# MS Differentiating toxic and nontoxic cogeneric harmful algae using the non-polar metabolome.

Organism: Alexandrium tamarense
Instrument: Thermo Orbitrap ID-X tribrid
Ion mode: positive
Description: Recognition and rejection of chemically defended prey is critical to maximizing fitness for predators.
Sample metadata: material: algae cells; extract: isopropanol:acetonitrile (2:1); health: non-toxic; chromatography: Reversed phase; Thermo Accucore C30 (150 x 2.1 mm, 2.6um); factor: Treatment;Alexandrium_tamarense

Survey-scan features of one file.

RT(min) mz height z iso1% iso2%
7.35 998.817 1.9e6 - - -
7.35 715.545 8.3e5 1 56 -
7.35 1000.824 6.4e5 - - -
7.35 935.653 3.7e5 1 74 49
7.35 1599.087 3.3e5 - - -
7.35 816.697 2.9e5 - - -
7.36 892.739 1.8e6 1 71 -
7.36 943.758 1.1e6 - - -
7.36 770.666 1.1e6 1 56 18
7.36 1510.153 6.8e5 1 80 51
7.36 1761.396 3.0e5 - - -
7.36 1442.046 2.9e5 1 87 -
7.37 876.708 1.3e6 1 61 19
7.37 942.755 1.1e6 - - -
7.37 464.373 4.0e5 - - -
7.37 885.637 3.8e5 1 50 -
7.37 1767.356 3.3e5 - - -
7.38 1447.168 7.2e5 1 85 56
7.38 872.770 2.9e6 1 63 17
7.38 819.648 5.4e5 1 70 -
7.39 1066.786 1.9e6 1 76 -
7.39 1473.184 1.2e6 1 82 55
7.39 1587.231 5.2e5 1 81 -
7.39 809.606 3.7e5 - - -
7.39 844.739 3.6e5 1 65 -
7.39 997.726 3.0e5 - - -
7.39 899.789 2.9e5 - - -
7.39 550.417 2.8e5 - - -
7.40 1042.786 2.5e6 1 65 30
7.40 978.754 1.2e6 1 83 28
7.40 868.721 6.2e5 - - -
7.40 862.750 5.0e5 1 40 -
7.40 882.755 4.4e5 1 63 -
7.40 1661.366 4.1e5 1 122 107
7.40 1537.172 3.9e5 1 61 -
7.40 861.637 3.8e5 - - -
7.40 1666.321 3.5e5 1 115 -
7.40 1692.335 3.1e5 1 96 -
7.40 1611.350 3.1e5 1 114 -
7.41 1718.352 1.1e6 1 121 94
